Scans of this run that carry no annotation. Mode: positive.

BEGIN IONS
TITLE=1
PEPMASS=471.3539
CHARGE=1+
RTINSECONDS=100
69.070 5
96.081 23
113.107 10
114.091 100
115.095 6
132.102 10
209.164 46
210.148 4
210.168 3
226.191 12
227.175 65
228.159 83
229.164 6
245.186 51
246.189 5
322.248 32
323.254 3
339.278 2
340.259 30
341.242 39
342.247 5
358.269 55
359.272 8
435.333 2
453.343 34
454.331 11
471.354 48
END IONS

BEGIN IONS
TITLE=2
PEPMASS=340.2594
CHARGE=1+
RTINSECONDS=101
69.070 15
79.055 2
96.081 87
97.065 6
113.107 37
114.091 91
209.165 100
210.168 8
226.190 11
227.175 50
228.159 11
228.179 4
322.249 33
340.259 66
END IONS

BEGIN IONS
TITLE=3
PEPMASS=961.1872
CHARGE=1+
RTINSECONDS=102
69.034 3
153.018 100
154.021 4
175.039 4
191.034 10
193.049 4
195.029 11
197.044 10
205.049 5
207.065 4
209.044 6
215.034 3
219.065 7
221.044 5
223.060 10
233.044 26
235.060 6
245.044 8
247.060 11
251.055 16
257.044 2
263.055 33
264.058 2
275.054 7
293.065 3
END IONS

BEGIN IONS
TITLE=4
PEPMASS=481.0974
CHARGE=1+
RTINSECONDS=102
69.034 3
153.018 100
153.053 3
154.021 5
159.044 2
175.039 6
179.034 2
181.050 2
187.039 2
191.034 16
193.049 7
195.029 14
197.044 11
205.049 9
207.065 5
209.045 4
215.033 3
217.049 2
219.065 8
221.044 5
223.060 5
233.044 23
235.060 6
245.044 9
247.060 7
251.055 5
263.054 16
275.055 3
END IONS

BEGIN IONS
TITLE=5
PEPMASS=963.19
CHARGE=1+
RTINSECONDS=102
153.018 100
154.021 22
155.023 4
175.039 4
191.034 10
192.037 4
193.050 4
195.029 11
197.045 10
205.049 6
207.065 4
209.044 5
219.065 7
221.045 5
223.060 9
224.063 4
233.044 24
234.048 10
235.061 6
245.044 7
246.048 4
247.060 8
248.063 4
251.055 14
252.058 6
263.055 27
264.058 13
275.055 5
END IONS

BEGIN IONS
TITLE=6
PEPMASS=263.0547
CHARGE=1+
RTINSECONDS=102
55.019 9
119.049 11
147.044 40
153.054 18
161.060 12
165.055 6
174.031 10
175.039 61
178.026 9
179.070 14
180.005 6
189.054 17
192.042 16
193.049 22
195.029 100
199.039 7
202.026 14
203.034 12
204.041 7
207.065 34
217.049 36
220.036 17
227.034 19
230.021 23
235.060 36
245.044 54
248.031 8
263.055 18
END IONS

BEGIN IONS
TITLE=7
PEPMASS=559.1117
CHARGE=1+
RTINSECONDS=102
79.022 52
153.018 100
154.021 2
175.038 2
191.035 12
195.029 13
197.044 12
205.049 8
207.064 4
209.044 3
219.065 10
221.045 7
223.060 11
233.044 28
235.061 4
245.044 11
247.060 11
251.054 16
263.055 34
264.056 2
275.056 3
END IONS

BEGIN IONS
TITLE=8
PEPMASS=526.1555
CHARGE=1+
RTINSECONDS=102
84.986 6
85.941 6
119.144 5
153.018 100
191.035 6
195.029 14
197.044 8
205.050 8
207.065 7
233.045 32
235.061 9
245.046 7
263.056 26
END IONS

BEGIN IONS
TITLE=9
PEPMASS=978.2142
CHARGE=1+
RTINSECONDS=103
69.034 3
153.018 100
154.022 6
175.039 4
191.034 9
193.050 4
195.029 12
197.045 12
205.050 5
207.065 3
209.045 5
219.065 7
221.045 6
223.026 3
223.060 14
233.045 31
234.048 4
235.061 8
245.044 8
247.060 12
251.055 27
257.044 2
263.055 51
264.059 5
275.055 8
281.066 3
293.066 4
311.076 6
END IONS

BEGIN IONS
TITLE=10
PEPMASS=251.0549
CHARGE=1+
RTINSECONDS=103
119.049 4
147.044 3
153.054 5
162.030 3
163.039 9
175.039 3
177.054 11
190.026 5
191.034 100
192.037 6
195.065 2
205.049 47
206.052 3
208.036 5
218.021 4
219.028 11
223.060 7
233.044 35
234.047 2
251.055 5
END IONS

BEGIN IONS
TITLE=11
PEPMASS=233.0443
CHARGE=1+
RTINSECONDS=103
131.049 3
145.028 5
149.059 3
159.043 2
162.031 16
165.018 3
173.023 11
177.054 26
178.057 2
190.026 33
191.029 2
201.018 6
205.049 100
206.053 8
218.021 18
233.044 50
END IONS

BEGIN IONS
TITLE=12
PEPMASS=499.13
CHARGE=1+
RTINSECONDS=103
69.034 3
153.018 100
153.054 5
154.021 14
175.038 5
177.054 3
191.034 17
192.037 3
193.049 4
195.029 20
197.044 16
205.049 7
207.028 3
207.064 4
219.065 8
221.044 6
223.024 4
223.060 11
233.044 30
234.047 8
235.060 6
245.044 11
247.060 7
251.054 11
252.057 3
263.055 31
264.058 7
275.055 5
END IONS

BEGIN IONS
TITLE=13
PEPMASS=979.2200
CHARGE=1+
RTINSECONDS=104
69.034 3
153.018 100
154.021 11
175.038 3
191.033 9
193.049 3
195.029 12
197.044 12
205.049 4
207.064 4
209.044 4
219.065 6
221.044 6
223.023 2
223.059 11
233.044 30
234.048 5
235.060 6
245.043 5
247.059 13
251.054 25
252.057 6
263.054 51
264.058 10
275.055 8
281.065 4
293.065 6
311.075 4
END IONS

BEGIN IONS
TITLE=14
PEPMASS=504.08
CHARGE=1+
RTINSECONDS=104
63.956 100
153.018 24
236.998 25
341.994 9
375.029 10
437.027 26
504.083 59
END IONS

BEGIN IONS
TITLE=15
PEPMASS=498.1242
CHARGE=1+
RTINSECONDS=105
147.044 2
153.018 100
154.021 3
179.034 2
191.033 17
193.049 4
195.029 15
195.066 2
197.044 13
205.049 4
207.028 2
207.064 4
209.044 3
215.035 2
219.065 9
221.045 8
223.023 2
223.060 17
233.044 43
234.046 2
235.059 8
245.044 9
247.059 9
251.054 17
263.054 33
264.058 2
275.056 3
END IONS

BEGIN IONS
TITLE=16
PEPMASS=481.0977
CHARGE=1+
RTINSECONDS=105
69.034 2
153.018 100
153.055 4
154.022 4
175.038 4
181.050 3
187.039 3
191.034 15
193.050 6
195.029 14
197.045 12
205.050 11
207.065 5
209.044 4
215.034 3
219.029 3
219.065 9
221.044 5
223.024 2
223.060 9
233.044 24
235.059 6
245.044 7
247.059 7
251.056 5
263.055 17
275.055 3
END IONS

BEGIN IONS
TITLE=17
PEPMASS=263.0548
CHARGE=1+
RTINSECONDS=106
55.018 7
119.049 12
147.044 26
153.054 10
159.044 5
161.060 9
174.031 8
175.039 46
178.026 7
179.071 10
180.005 7
189.055 16
191.033 5
192.042 13
193.050 13
195.029 100
196.032 7
202.026 12
203.034 8
207.066 22
217.049 32
220.036 15
227.034 12
230.021 27
235.060 26
245.044 47
248.032 7
263.055 14
END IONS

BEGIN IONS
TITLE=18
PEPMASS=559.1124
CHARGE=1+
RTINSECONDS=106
79.022 11
153.018 26
181.050 5
191.033 5
195.029 2
197.045 2
205.049 6
209.044 10
219.065 5
223.060 4
230.996 100
231.999 5
233.045 13
247.060 6
251.056 2
263.055 5
275.054 6
END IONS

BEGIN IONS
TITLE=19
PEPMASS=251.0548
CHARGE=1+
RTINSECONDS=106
119.049 3
147.044 7
149.060 4
153.055 4
162.032 2
163.039 9
173.023 4
175.039 7
177.054 19
190.026 6
191.034 100
192.038 7
195.066 3
205.049 67
206.054 5
208.037 5
218.021 4
219.029 15
223.060 6
233.044 50
234.048 4
251.054 7
END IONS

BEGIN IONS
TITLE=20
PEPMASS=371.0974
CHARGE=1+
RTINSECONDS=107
69.034 11
85.029 11
153.054 14
159.044 11
175.039 20
187.039 14
191.034 42
193.049 23
195.029 72
197.044 46
205.050 45
207.029 14
207.065 18
209.044 17
215.034 12
217.049 14
219.030 12
219.065 48
221.044 35
223.024 20
223.059 21
233.044 76
235.060 18
245.044 49
247.060 30
251.054 15
263.055 100
275.055 17
END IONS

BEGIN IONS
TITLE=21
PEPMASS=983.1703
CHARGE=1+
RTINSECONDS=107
153.018 14
209.044 2
309.046 3
401.033 3
503.080 100
504.084 13
END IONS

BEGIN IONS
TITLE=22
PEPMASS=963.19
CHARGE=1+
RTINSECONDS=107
85.029 4
153.018 100
154.021 21
155.023 3
177.018 2
181.049 7
182.053 2
191.034 2
205.049 3
209.044 21
210.048 7
221.045 3
233.044 5
234.048 2
247.060 5
248.063 3
251.055 3
263.055 3
275.055 7
276.058 4
293.065 4
294.068 2
END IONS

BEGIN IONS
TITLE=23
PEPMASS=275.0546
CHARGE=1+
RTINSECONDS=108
131.049 7
159.044 30
171.044 11
176.047 7
177.055 7
179.034 9
187.039 22
191.070 11
199.039 21
201.054 7
204.041 14
205.049 17
207.029 16
215.034 28
216.041 20
218.021 5
219.065 35
229.049 38
230.055 5
232.037 22
233.044 20
243.029 25
247.060 42
248.064 5
257.044 33
260.031 100
261.034 8
275.055 95
END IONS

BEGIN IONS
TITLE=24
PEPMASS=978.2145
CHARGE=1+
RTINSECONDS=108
85.029 4
153.018 100
154.021 5
181.049 8
205.049 2
209.044 17
210.048 2
221.044 4
233.044 5
247.060 6
251.055 4
255.050 2
263.055 4
275.055 13
293.065 7
END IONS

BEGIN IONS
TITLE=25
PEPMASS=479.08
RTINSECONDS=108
63.993 16
85.029 9
123.008 13
133.028 8
150.031 6
151.002 8
151.039 56
153.018 56
175.039 7
177.018 17
181.049 18
187.039 5
191.033 18
193.049 9
194.021 6
195.028 7
197.044 9
205.049 16
207.029 8
209.044 100
210.048 6
215.034 7
219.065 17
221.044 12
233.044 25
237.039 6
247.060 24
275.054 14
END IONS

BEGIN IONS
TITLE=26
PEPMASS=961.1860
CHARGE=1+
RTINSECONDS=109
85.029 3
153.018 100
154.021 3
177.018 2
181.049 8
205.049 4
209.044 25
221.044 3
233.044 7
247.060 7
251.054 4
263.054 4
275.054 11
293.065 5
END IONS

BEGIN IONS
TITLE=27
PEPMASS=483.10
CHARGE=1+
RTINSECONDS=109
85.029 6
153.018 100
154.022 47
155.023 11
181.050 9
182.053 5
191.034 2
205.049 3
206.053 3
209.044 3
210.048 2
220.068 2
221.045 3
222.048 2
233.044 3
234.048 3
247.060 3
248.064 4
275.055 2
276.058 4
294.069 2
END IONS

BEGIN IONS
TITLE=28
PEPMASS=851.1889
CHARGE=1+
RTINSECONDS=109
85.029 6
153.018 100
154.022 4
177.018 3
181.050 8
191.034 4
195.029 3
197.044 4
205.050 8
209.045 23
219.066 3
221.045 5
223.061 4
233.045 13
247.060 11
251.055 10
257.045 3
263.055 10
275.055 18
293.066 7
END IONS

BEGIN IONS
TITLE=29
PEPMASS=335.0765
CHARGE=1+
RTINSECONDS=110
159.044 5
176.046 13
179.034 11
187.039 16
189.018 10
190.025 6
199.039 28
204.042 25
205.049 25
215.034 14
215.128 5
216.041 13
217.013 6
219.065 12
221.044 6
229.049 17
231.029 28
232.035 6
233.044 69
243.029 11
247.060 52
257.044 28
261.039 9
275.055 100
276.058 6
289.071 22
293.066 6
335.076 21
END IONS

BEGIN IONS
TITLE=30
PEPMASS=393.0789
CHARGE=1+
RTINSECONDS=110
149.023 100
150.026 33
194.076 16
309.043 25
310.049 20
320.389 19
393.080 21
END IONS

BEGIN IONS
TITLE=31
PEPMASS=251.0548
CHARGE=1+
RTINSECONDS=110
119.049 7
145.028 5
147.044 13
149.060 4
161.060 2
162.031 4
163.038 4
173.023 8
175.039 20
177.054 32
178.058 2
190.026 6
191.034 31
192.040 4
205.049 100
206.053 7
218.021 3
219.028 34
220.032 2
233.044 67
234.048 6
251.054 2
END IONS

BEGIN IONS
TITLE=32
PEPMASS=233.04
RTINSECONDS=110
131.049 3
145.028 6
149.059 3
159.044 3
162.031 15
165.018 2
173.023 12
176.047 4
177.054 29
178.058 2
181.049 2
190.026 25
201.018 2
204.042 2
205.049 100
206.053 9
218.021 9
END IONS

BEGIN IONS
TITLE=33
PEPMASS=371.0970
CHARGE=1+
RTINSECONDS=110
85.029 47
103.039 28
133.029 30
159.044 15
177.019 31
177.055 19
181.049 59
187.039 21
191.033 41
195.029 16
197.045 35
199.039 19
205.049 100
209.044 35
215.034 29
219.029 15
219.065 46
221.045 38
223.061 15
229.049 14
233.045 95
243.029 36
247.060 87
251.056 28
257.044 18
263.056 36
275.055 71
293.065 23
END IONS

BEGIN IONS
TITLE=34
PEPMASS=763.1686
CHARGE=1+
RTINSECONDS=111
309.044 7
393.079 100
447.668 6
710.035 7
END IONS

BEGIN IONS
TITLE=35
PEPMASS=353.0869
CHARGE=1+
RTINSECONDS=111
55.019 48
85.029 42
159.044 25
175.039 22
181.049 55
187.039 15
191.034 26
193.050 47
195.029 46
197.044 53
205.049 46
207.065 18
209.044 36
215.034 36
219.031 16
219.065 53
221.044 100
223.060 30
233.044 32
235.061 14
243.029 55
247.060 62
251.055 23
260.031 30
263.055 27
275.055 91
281.066 26
293.065 21
END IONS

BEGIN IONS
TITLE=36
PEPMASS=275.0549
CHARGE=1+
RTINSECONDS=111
55.019 18
64.042 14
131.049 13
159.044 58
171.044 28
176.047 16
177.054 19
179.034 17
187.039 54
188.046 11
191.070 18
199.039 63
201.054 22
204.042 25
205.049 31
207.029 25
215.034 63
216.042 43
219.065 64
229.050 99
230.056 17
232.036 40
233.044 30
243.029 63
247.060 75
257.044 73
260.031 85
275.055 100
END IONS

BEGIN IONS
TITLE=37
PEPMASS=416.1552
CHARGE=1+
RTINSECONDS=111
64.036 13
103.040 3
147.044 13
153.018 3
165.018 31
177.018 12
183.029 9
191.034 18
195.029 3
207.029 3
219.029 100
231.029 37
233.044 6
237.039 4
243.029 13
249.039 10
261.039 33
279.051 6
285.076 24
297.076 26
339.087 13
351.086 8
363.087 3
END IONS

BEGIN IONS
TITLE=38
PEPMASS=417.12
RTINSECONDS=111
85.029 3
103.039 3
147.044 15
153.018 3
165.018 32
177.018 13
183.029 11
191.034 21
195.028 5
205.050 3
207.029 3
215.034 3
219.029 100
220.032 7
231.029 42
232.032 3
233.044 5
237.039 3
243.029 15
249.039 10
261.039 33
279.049 5
285.075 24
297.077 23
298.078 3
339.087 13
351.086 8
363.086 3
END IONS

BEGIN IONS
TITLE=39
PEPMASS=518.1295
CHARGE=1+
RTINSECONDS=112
85.029 4
103.039 2
116.050 3
145.049 5
146.060 14
148.039 3
172.039 100
173.043 8
209.044 39
210.048 2
END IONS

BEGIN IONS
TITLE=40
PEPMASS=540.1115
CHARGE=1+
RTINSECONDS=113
100.067 2
129.970 2
131.998 2
133.047 2
170.021 42
170.914 2
184.037 9
190.055 2
216.003 18
230.044 36
231.026 15
272.053 52
298.073 3
313.055 3
316.079 18
332.074 86
333.079 5
351.068 18
353.186 2
384.245 2
393.080 12
516.934 2
525.090 4
540.111 100
END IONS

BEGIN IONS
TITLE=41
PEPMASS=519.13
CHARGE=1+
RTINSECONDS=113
85.029 4
103.039 2
116.050 5
145.049 5
146.060 13
147.063 2
148.039 4
153.018 2
172.039 100
173.043 20
209.044 35
210.048 8
END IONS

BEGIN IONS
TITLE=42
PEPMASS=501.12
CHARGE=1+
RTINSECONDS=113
116.050 8
144.044 2
172.039 100
173.043 16
177.018 3
209.044 37
210.048 6
END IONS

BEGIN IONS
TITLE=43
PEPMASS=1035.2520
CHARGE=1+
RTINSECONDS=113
85.029 3
103.039 2
116.050 4
145.050 9
146.060 13
148.039 3
172.039 100
173.043 5
190.050 3
209.044 43
210.048 2
END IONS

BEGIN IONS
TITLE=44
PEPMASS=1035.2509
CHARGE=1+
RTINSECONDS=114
85.029 3
103.039 3
116.050 5
145.049 9
146.060 12
148.039 3
172.039 100
173.043 12
190.050 3
209.044 43
210.048 5
251.055 2
END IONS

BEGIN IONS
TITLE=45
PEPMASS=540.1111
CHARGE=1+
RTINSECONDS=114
170.021 55
171.025 5
172.039 3
184.037 8
212.997 3
213.037 2
216.003 20
230.043 46
231.027 12
231.046 10
248.042 3
260.049 11
262.030 3
272.053 52
273.058 15
277.999 3
302.063 3
309.046 4
311.035 2
316.080 24
317.083 5
332.074 100
333.079 26
351.069 14
379.060 3
393.078 11
525.087 3
540.112 84
END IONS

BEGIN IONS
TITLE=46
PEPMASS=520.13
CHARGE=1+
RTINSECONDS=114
85.029 5
89.060 4
103.039 3
116.050 6
145.049 5
146.060 12
147.063 9
148.040 4
153.018 5
172.039 100
173.043 64
174.045 7
209.044 34
210.048 21
211.050 4
END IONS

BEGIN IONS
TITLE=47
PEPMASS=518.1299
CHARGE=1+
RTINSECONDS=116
116.049 3
145.050 7
146.060 17
172.039 100
173.043 7
209.044 35
353.036 2
371.044 8
389.053 3
411.066 3
END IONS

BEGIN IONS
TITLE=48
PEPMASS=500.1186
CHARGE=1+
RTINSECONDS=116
116.050 6
153.018 11
172.039 100
173.043 6
177.018 3
181.050 2
194.021 2
209.045 37
210.048 2
END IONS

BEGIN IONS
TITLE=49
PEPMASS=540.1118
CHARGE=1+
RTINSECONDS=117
153.019 6
170.022 38
211.077 4
216.003 21
230.045 35
230.065 8
231.026 5
272.053 45
306.889 4
316.078 20
332.074 85
348.238 4
351.068 9
387.114 5
393.079 8
477.258 4
540.111 100
END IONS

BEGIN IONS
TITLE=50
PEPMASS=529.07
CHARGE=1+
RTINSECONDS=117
147.044 27
221.045 14
266.958 24
267.967 9
269.945 25
272.984 9
277.951 8
278.958 26
290.957 14
293.946 26
296.969 15
303.966 7
307.961 100
308.966 17
319.961 24
320.971 7
345.004 7
353.980 14
354.988 8
357.006 48
359.019 7
367.998 61
369.005 46
386.008 47
387.015 40
399.015 21
399.988 17
411.017 34
END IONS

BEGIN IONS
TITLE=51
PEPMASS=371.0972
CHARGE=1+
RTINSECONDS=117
85.029 69
103.039 23
165.018 18
166.021 25
175.039 17
177.018 43
177.054 18
181.049 58
187.038 20
191.034 49
193.049 19
197.044 34
205.049 91
209.044 40
215.033 29
219.029 17
219.065 42
221.044 35
229.050 17
233.044 100
243.030 29
247.060 66
251.054 20
257.045 20
260.031 20
263.054 22
275.055 70
293.065 21
END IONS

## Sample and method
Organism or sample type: Euphorbiaceae
MS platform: Q-Exactive Plus
Preparation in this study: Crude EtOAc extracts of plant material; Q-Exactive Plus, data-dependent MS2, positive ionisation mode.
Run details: method: Q-Exactive Plus, ddMS2, positive mode; setting: New Caledonia; extract: ethyl acetate; material: plant crude extract
Dataset: New Caledonian Euphorbiaceae part1
Accession: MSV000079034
